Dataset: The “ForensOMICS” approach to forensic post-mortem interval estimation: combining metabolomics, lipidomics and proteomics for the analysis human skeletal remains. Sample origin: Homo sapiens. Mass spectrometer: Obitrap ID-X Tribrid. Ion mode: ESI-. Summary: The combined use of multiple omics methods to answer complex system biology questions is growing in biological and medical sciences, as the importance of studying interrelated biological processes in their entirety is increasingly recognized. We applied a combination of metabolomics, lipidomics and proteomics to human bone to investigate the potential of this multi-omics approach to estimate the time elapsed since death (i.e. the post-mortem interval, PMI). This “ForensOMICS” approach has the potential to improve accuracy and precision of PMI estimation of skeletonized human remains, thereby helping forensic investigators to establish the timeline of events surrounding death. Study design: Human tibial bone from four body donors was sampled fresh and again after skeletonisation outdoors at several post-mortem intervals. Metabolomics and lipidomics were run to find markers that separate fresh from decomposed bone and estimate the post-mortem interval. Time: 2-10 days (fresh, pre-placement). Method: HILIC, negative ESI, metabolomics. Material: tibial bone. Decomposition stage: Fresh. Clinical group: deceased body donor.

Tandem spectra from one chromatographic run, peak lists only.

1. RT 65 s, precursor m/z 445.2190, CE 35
Masse 68.892, Int. 5; Masse 68.995, Int. 38; Masse 82.006, Int. 6; Masse 112.985, Int. 100; Masse 147.104, Int. 6; Masse 157.099, Int. 5; Masse 315.110, Int. 6; Masse 348.318, Int. 5; Masse 356.077, Int. 7

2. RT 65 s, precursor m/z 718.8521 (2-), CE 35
Masse 173.400, Int. 66; Masse 173.410, Int. 100; Masse 174.955, Int. 20; Masse 242.942, Int. 18; Masse 250.434, Int. 15; Masse 287.944, Int. 18; Masse 355.426, Int. 14; Masse 378.853, Int. 15; Masse 455.655, Int. 18; Masse 494.755, Int. 16; Masse 494.797, Int. 16; Masse 575.697, Int. 17; Masse 594.286, Int. 15; Masse 597.543, Int. 15; Masse 629.102, Int. 16; Masse 704.144, Int. 16; Masse 832.014, Int. 16; Masse 1121.657, Int. 16

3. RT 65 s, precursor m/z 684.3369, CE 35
Masse 112.985, Int. 100; Masse 129.833, Int. 50; Masse 133.032, Int. 46; Masse 180.036, Int. 44; Masse 219.786, Int. 51; Masse 346.320, Int. 50; Masse 369.091, Int. 62; Masse 556.193, Int. 76; Masse 617.774, Int. 58

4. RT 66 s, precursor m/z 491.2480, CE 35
Masse 100.933, Int. 100; Masse 115.920, Int. 61; Masse 158.974, Int. 98; Masse 331.265, Int. 8; Masse 445.353, Int. 21

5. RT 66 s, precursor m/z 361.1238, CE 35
Masse 61.147, Int. 7; Masse 61.988, Int. 100; Masse 65.344, Int. 7; Masse 68.173, Int. 6; Masse 74.842, Int. 6; Masse 83.132, Int. 6; Masse 86.342, Int. 6; Masse 89.398, Int. 7; Masse 93.441, Int. 7; Masse 95.333, Int. 6; Masse 105.714, Int. 8; Masse 110.528, Int. 7; Masse 158.399, Int. 7; Masse 173.407, Int. 58; Masse 179.943, Int. 6; Masse 219.294, Int. 6; Masse 233.660, Int. 6

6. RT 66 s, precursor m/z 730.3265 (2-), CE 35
Masse 153.893, Int. 8; Masse 158.974, Int. 16; Masse 166.053, Int. 8; Masse 173.405, Int. 100; Masse 266.411, Int. 8; Masse 292.819, Int. 8; Masse 306.877, Int. 10; Masse 375.567, Int. 9; Masse 462.282, Int. 15; Masse 474.400, Int. 9; Masse 506.646, Int. 8; Masse 552.334, Int. 10; Masse 671.047, Int. 9; Masse 684.430, Int. 20; Masse 913.580, Int. 8; Masse 950.743, Int. 11; Masse 1132.745, Int. 10; Masse 1259.605, Int. 9

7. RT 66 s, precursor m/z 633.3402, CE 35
Masse 91.049, Int. 88; Masse 173.177, Int. 94; Masse 173.185, Int. 83; Masse 180.181, Int. 81; Masse 237.808, Int. 100; Masse 370.927, Int. 89; Masse 371.434, Int. 98; Masse 468.289, Int. 89; Masse 503.200, Int. 92

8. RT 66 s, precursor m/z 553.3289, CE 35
Masse 86.119, Int. 38; Masse 100.933, Int. 100; Masse 141.124, Int. 39; Masse 142.116, Int. 38; Masse 158.975, Int. 91; Masse 202.838, Int. 39; Masse 282.242, Int. 42; Masse 371.771, Int. 47; Masse 533.488, Int. 47; Masse 537.808, Int. 44

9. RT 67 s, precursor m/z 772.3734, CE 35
Masse 100.933, Int. 47; Masse 107.945, Int. 26; Masse 115.920, Int. 37; Masse 158.974, Int. 100; Masse 172.834, Int. 45; Masse 203.929, Int. 40; Masse 222.884, Int. 40; Masse 384.908, Int. 47

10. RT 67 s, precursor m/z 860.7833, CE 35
Masse 116.041, Int. 66; Masse 119.860, Int. 54; Masse 264.987, Int. 69; Masse 317.932, Int. 99; Masse 355.709, Int. 81; Masse 474.070, Int. 94; Masse 586.204, Int. 99; Masse 659.672, Int. 100; Masse 839.954, Int. 83

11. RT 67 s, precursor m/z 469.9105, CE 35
Masse 72.587, Int. 9; Masse 129.975, Int. 27; Masse 154.489, Int. 10; Masse 159.071, Int. 11; Masse 169.157, Int. 11; Masse 173.404, Int. 100; Masse 226.641, Int. 11

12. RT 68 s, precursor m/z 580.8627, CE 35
Masse 86.951, Int. 72; Masse 170.012, Int. 87; Masse 173.973, Int. 76; Masse 240.927, Int. 90; Masse 415.457, Int. 88; Masse 455.194, Int. 100
